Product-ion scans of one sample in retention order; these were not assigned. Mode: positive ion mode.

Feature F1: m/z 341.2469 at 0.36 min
      mass          I
---------------------
  341.2449        999
  259.0917        484
  177.0144        329
  259.0183        166
  177.0508        157
  281.1884        150
  259.1257        136
  208.0957        122
  323.2284        121
  281.1014        115
  267.1231         88
  280.9502         80
  215.1016         73
  123.1190         71
  171.1508         61
  229.0434         60
  259.1633         53
  323.1635         50

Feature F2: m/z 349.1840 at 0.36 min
      mass          I
---------------------
  349.1822        999
  267.0597        160
  266.9728         38
  331.1515         24
  288.9496         24
  267.1268         23
  206.9485         20
  184.9785         20
  289.1536         16
  289.0400         15
  188.9420         14
  270.9374         13
  119.0450         11
  289.1173         11
  305.1549         10
  288.1630          7
  267.1098          6
  267.0877          6

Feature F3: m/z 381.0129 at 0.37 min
      mass          I
---------------------
  299.0098        999
  135.0026        742
  217.0805        334
  381.0113        176
  299.0836         90
  217.0030         74
  299.1192         73
  186.9974         44
  299.1346         39
  321.0825         21
  321.1248         21

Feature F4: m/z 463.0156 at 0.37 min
      mass          I
---------------------
  299.0098        999
  135.0022        638
  463.0154        477
  217.0824        193
  381.0868        163
  217.0040         79
  299.0810         64
  299.1168         62
  403.1723         58
  269.0000         46
  255.1357         36
  186.9949         35
  104.9921         23
  299.1376         22

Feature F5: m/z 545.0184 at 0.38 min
      mass          I
---------------------
  545.0175        999
  299.0096        926
  135.0024        343
  463.0192        291
  381.0939        178
  217.0792        141
  381.0158        123
  299.0841         88
  186.9953         85
  268.9938         79
  381.1773         56
  402.9231         41
  217.0026         40
  233.0769         35
  484.9235         32
  365.0279         30
  284.9719         28
  299.1262         27

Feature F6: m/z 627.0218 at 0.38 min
      mass          I
---------------------
  299.0096        999
  627.0201        938
  463.0111        489
  545.0189        439
  135.0040        256
  381.0914        216
  545.0948        216
  268.9994        166
  402.9366        105
  217.0801         89
  566.9225         81
  381.0183         71
  432.9987         70
  409.1603         69
  299.0829         62
  515.0076         59
  566.9505         57
  186.9988         54

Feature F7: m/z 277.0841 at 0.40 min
      mass          I
---------------------
  277.0849        999
  157.0158         58
   98.9773         48
  217.0768         37
  195.0667         32
  217.0364         28
  216.9975         21
  195.0959         19
   98.9877         16
  158.9940         14
  157.0529         12
  107.0888         11
  159.0358         10
  157.0303         10
  231.0883          9
  259.1324          8
  145.0760          8
  242.1680          7

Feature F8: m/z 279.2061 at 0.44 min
      mass          I
---------------------
   98.9765        999
  158.9948        679
  279.2057        570
  159.0323        549
  219.0533        240
  149.0231        235
  206.1183        223
  201.0456        187
  219.0883        135
  219.0172         74
  123.1174         65
   88.1134         36
  205.0840         35
  178.1205         28
   81.0736         24
   54.9881         22

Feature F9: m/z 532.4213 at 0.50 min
      mass          I
---------------------
  157.1698        999
  532.4215        994
  140.1439        142

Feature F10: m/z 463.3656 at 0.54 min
      mass          I
---------------------
  463.3627        999
   88.1137        669
  376.2585        163

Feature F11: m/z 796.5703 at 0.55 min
      mass          I
---------------------
  410.1654        999
  409.1613        968
  421.3164        664
  376.2581        266
  796.5641         75

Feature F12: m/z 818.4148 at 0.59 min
      mass          I
---------------------
  415.2110        999
  432.2356        552
  818.4117        357
  387.1810        258
  404.2067        174
  119.0857        100
  281.1389         53
  135.0804         28

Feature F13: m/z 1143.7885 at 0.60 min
      mass          I
---------------------
  393.2861        999
  768.5366        929
  376.2591        650
 1143.7892        314
  751.5087        308

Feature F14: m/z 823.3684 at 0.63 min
      mass          I
---------------------
  437.1923        999
  823.3659        313
  409.1602        265

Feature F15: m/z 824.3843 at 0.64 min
      mass          I
---------------------
  438.1962        999
  437.1918        948
  449.3481        902
  409.1620        277
  410.1637        220
  376.2577         36
  447.9248         21

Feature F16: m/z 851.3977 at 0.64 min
      mass          I
---------------------
  437.1928        999
  851.3939        361
  476.3654        255
  475.3643        193
  376.2607         30

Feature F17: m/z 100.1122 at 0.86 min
      mass          I
---------------------
   55.0573        999
  100.1137        942
   83.0872        816
   53.0431         42
   58.0669         37

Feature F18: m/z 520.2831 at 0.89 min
      mass          I
---------------------
  520.2865        999
   88.1129        304
  423.3519         53
  440.3853         48
  398.0129         39
  102.1308         34
  399.9737         32
  230.2451         31
  460.1296         28
  419.3033         27
  356.1274         25
  503.2780         22
  438.3720         20
  503.3081         15
  193.1173          9
  421.3621          7
  366.1411          6

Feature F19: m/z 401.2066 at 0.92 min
      mass          I
---------------------
  401.2123        999
   59.0631        375
   88.1127        340
  341.0873        100
  340.9655         88
   89.1175         79
  341.1047         59
   59.0736         57
  296.9553         55
  272.1554         53
  271.1604         52
  384.2964         47
  256.9402         38
  201.0879         34
  383.3300         31
  322.8809         29
  122.0688         26
  214.9436         23

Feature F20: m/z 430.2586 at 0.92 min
      mass          I
---------------------
   88.1133        999
  430.2585        775
  102.1285         55
  384.3448         40
  115.0767         22
  333.2941         21

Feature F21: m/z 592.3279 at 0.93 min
      mass          I
---------------------
  592.3255        999
  512.4136        279
   88.1134        149
  495.3898         83
  495.4051         32
  532.2029         31
  327.1881         27
  354.9939         24
  133.0862         14
  230.2478         14
  530.1243         14
  177.1127         12
  532.1475         12
  470.1366         10
  532.1359          7
  213.2223          7

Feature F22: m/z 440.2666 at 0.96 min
      mass          I
---------------------
  423.2439        999
  180.9807        879
  198.9891        506
  311.1143        498
  423.3344        398
  363.1783        301
  173.1510        277
   88.1139        265
  259.9462        170
  100.1139        132
   57.0725        131
  338.9553        129
  113.1340        108
  184.0711        107
   71.0903        102
  197.0763         99
  320.0103         94
  423.3075         72

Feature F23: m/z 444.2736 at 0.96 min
      mass          I
---------------------
  444.2719        999
  102.1278        509
  427.3084        179
  399.2501        177
  427.3861        154
  230.2538         99
  100.1080         89
  315.1743         80
  347.3111         70
  324.1861         67
  263.9204         61
  198.9552         53
  175.9191         50
   60.0883         36
   88.0826         35
  315.1923         33
  101.1154         28
  219.9011         28

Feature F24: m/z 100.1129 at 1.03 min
      mass          I
---------------------
   55.0570        999
  100.1141        921
   83.0871        761
   53.0402         43

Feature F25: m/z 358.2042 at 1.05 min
      mass          I
---------------------
  341.0919        999
  358.2003        336
  256.9630        193
  229.0406        117
  341.1979         92
  313.1393         75
   88.1124         50
  152.0599         43
  167.0879         43
  165.0718         34
  205.0849         33
  341.3022         24
  341.1874         24
  323.2556         24
   59.0634         22

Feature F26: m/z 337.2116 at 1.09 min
      mass          I
---------------------
  337.2145        999
   59.0629        935
  295.2156         91
  214.9580         81
  216.9506         74
  214.9691         65
  319.2318         59
  277.1601         37
  238.1551         31
  279.0938         30
  172.9403         29
   98.9752         26
  158.9916         22
  258.9595         21
  254.1433         21

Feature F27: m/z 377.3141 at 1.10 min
      mass          I
---------------------
  256.9641        999
  377.3146        473
  304.2244         90
  317.0213         88
  261.0409         54
   98.9761         50
  274.9761         45
  214.9595         43
  123.1149         31
  316.9789         23

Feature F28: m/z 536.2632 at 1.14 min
      mass          I
---------------------
  519.2314        999
  536.2607        522
  279.1248        269
  399.1730        198
  105.0700        180
  399.1916        139
  133.0611         87
  184.0678         86
  415.9632         74
  256.9564         65
  501.2188         61
  478.2937         59
  263.1010         44
  503.1149         40
  133.0666         31
  281.0468         30
  281.0658         30

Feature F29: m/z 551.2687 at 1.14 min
      mass          I
---------------------
  551.2676        999
  534.2645        176
   59.0637        135
  413.3286        127
  534.2203         48
  400.1770         42
  301.1527         36
  120.0893         23
  119.0476         23
  266.1132         20
  265.1034         20
  273.2601         14
  119.0841         11
  399.1965          8

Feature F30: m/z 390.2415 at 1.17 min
      mass          I
---------------------
  390.2426        999
  306.1799        158
   88.1140         63
  348.1846         46
  100.1146         37
  373.3170         36
  355.2866         23
  306.2051         22
   57.0718         14
   57.0803         14
  373.2706         12

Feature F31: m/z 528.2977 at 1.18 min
      mass          I
---------------------
  528.3007        999
  387.2820        689
  386.2785        139
  385.2751        134
  510.2847         58
  356.2884         46
  511.2262         36
  339.2934         19
  493.2393         16
  478.3264         15
  468.2254         15
  130.0684         14

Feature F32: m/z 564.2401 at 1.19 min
      mass          I
---------------------
  503.1899        999
  564.2468        390
  367.1926        111
  133.0612         50
  501.5888         35
  519.2313         33
  413.1902         32
  192.9596         31
  136.9352         28
  547.2601         21

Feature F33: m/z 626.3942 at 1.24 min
      mass          I
---------------------
  568.3375        999
  503.1863        621
  184.0719        303
  505.1920        263
  564.2430        106
  566.2356         88
  504.1989         83
  564.2191         61
  550.3168         38
  367.2049         37
  550.3366         34
  566.5427         31
  367.1865         25
  565.1578         23
  527.2784         22
  527.3074         22
  255.1091         21

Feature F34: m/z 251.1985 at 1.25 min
      mass          I
---------------------
  149.0234        999
  191.1793        979
  177.0511        505
  121.0299        225
   98.9870        218
  102.1279        160
  149.0601        143
  131.9664        134
  233.1967        134
  107.0844        121
  149.1269        107
  131.0818        100
   88.1144         96
   59.0717         90
   59.0522         90
   81.0726         79
  127.0786         66
  117.0936         63

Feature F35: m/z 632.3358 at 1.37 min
      mass          I
---------------------
  632.3365        999
  449.2644        156
  573.2603        153
  533.2520         42
  427.2849         32
  570.2358         31
  513.2361         28
  146.9840         23
  573.1774         23
  597.3925         19
  574.2588         18
  569.2358         18
  572.1384         17
  344.2050         11
  100.1083         10
  615.4441          9
  369.1917          8
  570.1533          8

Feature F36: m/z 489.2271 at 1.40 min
      mass          I
---------------------
  489.2301        999
  392.3472        213
  369.1720        190
  105.0711        140
  472.3331        134
  409.3766        129
  211.0650         82
  406.2370         75
  429.0945         70
  429.1624         46
   88.1140         46
  332.8650         41
  119.0465         37
   59.0616         34
  472.3508         24
  471.3193         24
  392.3193         22
  367.0797         21

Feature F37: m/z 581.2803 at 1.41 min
      mass          I
---------------------
  581.2784        999
  501.3832        229
   59.0613         67
  372.9726         63
  564.3617         52
  538.2444         38
  521.2518         37
  184.0718         32
  378.9248         32
  240.0988         25
  499.1756         12
   88.1108          5

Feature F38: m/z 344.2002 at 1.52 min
      mass          I
---------------------
  327.0774        999
  327.0078        412
  344.2017        338
   98.9849        198
  174.9922        179
  251.0003        165
  119.0860        103
  327.1981         89
  233.0329         46
  152.0615         44
   88.1131         42
  226.1219         37
  153.0703         35
  215.0264         32
  309.2746         27
  251.0409         25
  168.0551         24
  327.2882         21

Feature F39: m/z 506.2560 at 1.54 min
      mass          I
---------------------
  489.2255        999
  105.0690        195
  249.1101        134
  506.2492         99
  369.1769         93
  365.2680         78
   88.1129         74
  119.0500         43
  369.1605         37
  365.2947         35
  100.1155         21

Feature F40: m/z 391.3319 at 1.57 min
      mass          I
---------------------
  149.0227        999
  391.3299        383
  318.2440        132
  167.0333        121
  279.1589         76
   71.0878         30
  113.1316         25
  261.1489         22

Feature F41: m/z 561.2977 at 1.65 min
      mass          I
---------------------
  561.2980        999
  501.1829        411
  544.3803        146
   59.0641        125
  544.4069         94
  498.2631         77
  459.1317         61
  501.1286         51
  373.2150         44
  525.1793         39
  541.3466         27
  177.1126         23
  501.1540         19
  253.1481         18
   59.0848         18
  101.1027         17
  502.2407         13

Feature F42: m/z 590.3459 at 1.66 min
      mass          I
---------------------
  590.3500        999
   88.1121        235
  510.4347        113
  486.1464         62
  493.4191         47
  530.1782         25
  530.1418         24
  503.2518         23
  531.2479         22
  572.2790         20
  555.3683         20
  442.1484         15
  483.1726         14
  573.3906         12
   88.0789         11
  555.3999         10
  492.2935          9
  263.1277          8

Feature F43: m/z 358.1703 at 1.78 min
      mass          I
---------------------
  341.0925        999
  358.1705        867
  256.9648        168
  229.0396         65
  247.0521         47
  163.0955         45
  341.2661         44
  152.0614         43
   88.1110         42
  340.1595         35
   98.9750         35
  323.2891         34
  149.0304         27
  196.9173         27
  102.1284         26
  228.0953         24
  341.2322         24
  275.1390         21

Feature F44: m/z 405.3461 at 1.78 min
      mass          I
---------------------
  405.3474        999
  332.2602        354
  345.1982        214
  343.2009         86
  266.2092         36
  123.1168         32
  344.2050         32
  256.9661         31
  123.1320         19
  388.3283         19
  304.2599         17
  241.0195         15
  327.2218         14
  314.2502         14
  150.0893          9
  105.0695          8
  100.1135          8
  178.0865          8

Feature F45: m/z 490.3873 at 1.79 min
      mass          I
---------------------
  100.1147        999
  343.1902        805
   88.1116        318
  455.3346        293
  403.2207        220
  370.2210        211
  217.1091        202
  343.2024        152
   59.0629        116
  428.1703        113
   83.0910        100
  455.3538         88
   89.0592         26

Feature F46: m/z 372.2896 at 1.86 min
      mass          I
---------------------
  355.1104        999
  372.2852        815
   88.1140        184
  355.3193        139
  145.1008        111
  271.1326         91
  117.0675         90
  227.1795         83
  161.1365         82
  159.1156         70
  355.2044         70
  327.0779         67
   91.0582         66
  129.0684         63
   62.0617         62
   59.0636         57
  100.1134         55
  355.2608         52

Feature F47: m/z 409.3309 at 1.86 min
      mass          I
---------------------
  409.3290        999
  177.0909        131
   71.0887         93
  165.0936         81
  247.1711         76
  151.0750         73
  149.0231         70
  391.3100         67
  265.1755         62
  307.2262         48
  251.1637         47
  163.0718         46
  373.3101         45
  223.1342         44
  392.2822         42
  392.2961         42
  195.0973         41
  293.2032         40

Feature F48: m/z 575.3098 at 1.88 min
      mass          I
---------------------
  575.3094        999
   59.0627         89
  515.1474         34
  411.1280         21
  411.1778         21
  558.3732         20
  531.1678         19
  540.3593         16
  357.1534         16
  343.1825         16
  377.3195         12
  558.3198         10
  359.2076          8

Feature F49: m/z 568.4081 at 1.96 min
      mass          I
---------------------
  510.3555        999
  568.4083        129
  184.0730        116
  492.3450         66

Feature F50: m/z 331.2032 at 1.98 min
      mass          I
---------------------
  314.1497        999
   98.9849        620
  149.0238        615
   91.0549        304
  174.9960        293
  205.0840        279
  316.1756        277
  252.9920        228
  150.0381        179
  254.9885        156
  317.0741        139
  313.2505        138
   92.0581        112
  150.0246        107
  313.2767        103
  289.1411         99
  206.0858         98
  241.1217         91

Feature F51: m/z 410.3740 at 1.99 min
      mass          I
---------------------
  410.3712        999
   59.0631        267
  393.3220         82
  375.2464         73
   88.1138         64
  309.1355         60
  375.2618         56
  149.0316         32
  262.9763         24
  256.2699         24
  242.1144         23
  369.1913         22
  180.9794         20
  151.0353         19
   84.0810         17
  196.1115         16
   98.0920         15
  164.0797         14

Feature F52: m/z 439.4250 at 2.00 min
      mass          I
---------------------
  439.4280        999
   88.1131        505
  267.2859        357
  379.2142        209
  285.2950        178
  422.3505        170
  352.2256        130
  266.2845        127
  365.2654        119
  421.2758        113
  421.2999        106
  240.1575         86
  285.3119         82
  284.2920         70
  381.1985         54
   59.0643         48
  267.3021         45
  381.1790         40

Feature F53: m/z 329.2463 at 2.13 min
      mass          I
---------------------
  329.2458        999
   98.9846        638
  174.9917        278
  252.9982        215
  176.9880        142
  251.0008        131
  311.1744         60
  294.2075         38
  193.1235         33
   88.1124         29
  270.1522         28
  270.1385         23
  312.2254         21
   59.0612         20
  312.3225         20
  312.1580         20
   80.9738         19
  271.1505         17

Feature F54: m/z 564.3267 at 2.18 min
      mass          I
---------------------
  506.3633        999
  364.2594        780
  444.1125        597
  423.3117        500
  547.1472        423
  201.0741        411
  302.2158        347
  184.0731        214
  504.2504        181
  469.1145        171
  346.1923        165
  266.2825        156
  351.0373        151
  504.0599        135
  506.3965        128
  423.3426        121
  504.3358        120
  547.3298         94

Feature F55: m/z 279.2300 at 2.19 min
      mass          I
---------------------
  149.0222        999
   98.9759        896
  159.0320        685
  201.0471        449
  158.9967        436
  219.0899        175
  219.0564        168
  205.0845         91
  219.0195         46
  177.0069         37
  173.0495         34
   57.0740         28
  121.0287         28
  183.0400         26
  177.0436         25
  262.2424         21

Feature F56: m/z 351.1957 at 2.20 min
      mass          I
---------------------
  310.1677        999
  308.1493        129
  151.0962         95
  127.0865         65
  315.9282         41
  166.0533         40
  165.0254         40
  231.0100         35
  308.1700         27

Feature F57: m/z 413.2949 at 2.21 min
      mass          I
---------------------
  295.1940        999
  353.2397        205
  301.1421         92
  355.2209         53
  313.2063         39
  353.1511         37

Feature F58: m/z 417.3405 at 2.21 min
      mass          I
---------------------
  297.1995        999
  296.1970        577
  279.2162        347
  295.1953        312
  357.2245        207
  339.2383        145
  399.3330        129
  357.2477        126
  299.1891        117
  417.3345         87
  255.1254         50
  321.2334         50
  334.2341         44
  339.2710         44
  357.1415         39
  399.2815         35
  399.3076         34
  400.2521         31

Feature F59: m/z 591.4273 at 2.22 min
      mass          I
---------------------
  573.4106        999
  533.3580        956
  301.2077        742
  573.4324        683
  533.3400        549
  471.1636        413
  438.3260        398
   59.0625        302
  335.1934        261
  295.1913        245
  531.3531        219
  471.1299        206
  461.2987        204
  532.2466        110
  490.0794        105
   59.0583         73
  104.1047         48

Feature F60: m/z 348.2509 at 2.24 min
      mass          I
---------------------
  348.2494        999
  331.0016        344
   98.9848        123
  252.9992         97
  313.2312         61
  331.2490         48
  331.1984         42
  313.2724         35
  113.0593         31
  331.2815         30
  174.9937         27
  119.0818         24
  176.9993         24
  201.1098         23
  129.0490         22
  176.9859         17
  306.1837         11
  287.9506         11

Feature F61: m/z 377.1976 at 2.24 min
      mass          I
---------------------
  377.1956        999
  256.9644        401
  295.1931        217
  317.1849         35
  299.1891         27
  317.0139         26
  336.2137         20
   98.9785         20
  123.1173         20
   59.0640         19
  274.9800         18
  149.0258         18
  275.0807         15
  214.9538         13
  360.3121         13
  318.9402         12
  304.8978         12
  278.9013         11

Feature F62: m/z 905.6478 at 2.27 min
      mass          I
---------------------
  845.6225        999
  649.4016        175
  905.6483        118

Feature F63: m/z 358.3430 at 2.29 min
      mass          I
---------------------
  341.0946        999
   59.0626        145
  256.9638        110
  229.0395         52
   88.1137         49
  165.0684         31
  251.0425         20

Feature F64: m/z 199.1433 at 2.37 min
      mass          I
---------------------
  199.1452        999
   98.9751        687
  157.9747        529
  157.0977        382
  180.9693        317
  116.9505        265
   98.9613        214
  157.0813        208
  181.1176        149
  139.9995        147
   74.0992        143
  139.1053        131
  138.9731         98
   54.9891         82
  158.0148         35
   74.0928         24

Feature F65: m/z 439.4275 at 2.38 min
      mass          I
---------------------
  321.2090        999
   88.1136        182
  379.1660        148
  239.1474        137
  422.3602        124
  381.2281        107
  379.2432        104
  240.1548         92
  379.2646         61
  338.1989         59
  133.0861         51
  335.1844         51
  379.2008         46
   59.0675         36
  352.2333         31
  327.2932         30
  319.2010         30
  318.9881         30

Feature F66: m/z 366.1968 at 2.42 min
      mass          I
---------------------
  279.0923        999
   88.1127        464
  366.1984        425
  349.3015        164
  201.0465        117
  306.1666         84
  223.1091         75
  306.2330         75
  306.1088         55
  279.1699         52
  283.1791         43
  282.1900         36
  296.9265         36
  324.1883         31
  307.2587         30
  265.1994         30
  261.9927         28
  240.1331         25

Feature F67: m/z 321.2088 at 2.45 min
      mass          I
---------------------
  321.2098        999
  156.9718         23
   98.9763         23
  149.0229         23
  241.9833         22
  196.1585         20
  288.2497         16
  151.0973         11

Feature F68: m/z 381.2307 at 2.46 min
      mass          I
---------------------
  321.2095        999
  381.2282        118
  260.9523         64
  223.1495         28
  172.9444         25
   88.1128         25
  214.9916         25
  195.1202         22

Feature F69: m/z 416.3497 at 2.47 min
      mass          I
---------------------
   88.1128        999
  297.2765        428
  399.2475        356
   59.0625        259
  296.1977        176
  319.2828         89
  356.2284         82
  381.2874         61
  381.3094         61
  399.3254         54
  399.3554         54
  177.1093         41
  102.1268         40
  100.1089         37
  398.2886         37
  283.2596         35
  250.1327         29
  205.1082         27

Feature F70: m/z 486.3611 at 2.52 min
      mass          I
---------------------
  486.3599        999
   88.1134        328
  426.0629         53
  469.3093         49
  451.3503         46
  469.1880         40
  321.9897         39
  100.1124         37
  399.2666         33
  433.2314         28
  325.1519         25
  451.2773         23
  425.9388         22
  365.9695         21
  217.9751         20
  399.2511         19
  278.0356         18
  442.3316         17

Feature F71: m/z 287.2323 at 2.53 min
      mass          I
---------------------
  287.2342        999
  162.1001        122
  256.2133        117
  176.1540         99
  133.0985         91
  145.1016         87
  119.0867         83
  177.1543         80
  161.0960         74
  163.1007         72
  161.1312         71
  173.1298         69
  134.1040         67
  184.1209         65
  201.1597         63
  217.1575         62
  175.1485         61
  213.1615         61

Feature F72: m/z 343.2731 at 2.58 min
      mass          I
---------------------
   59.0635        999
  343.2735        490
  284.2671        340
  282.9706        176
  283.2758        144
  256.1686        114
  163.0796        114
  127.0898         81
  325.2723         69
  105.0331         63
   88.1101         63
  214.1629         42
  100.1135         38
  181.0189         26
  163.0748         24

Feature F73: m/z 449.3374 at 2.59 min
      mass          I
---------------------
   59.0634        999
  328.9910        332
  123.1215         90
  431.3978         84
  376.3047         79

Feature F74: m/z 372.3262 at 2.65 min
      mass          I
---------------------
   88.1133        999
  372.3210        189
  355.1096        105
  355.3419         27
  354.3419         21

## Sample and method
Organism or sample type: Mus musculus
This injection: health: control; material: retina; enos background: +/+; genotype: db/m
Dataset: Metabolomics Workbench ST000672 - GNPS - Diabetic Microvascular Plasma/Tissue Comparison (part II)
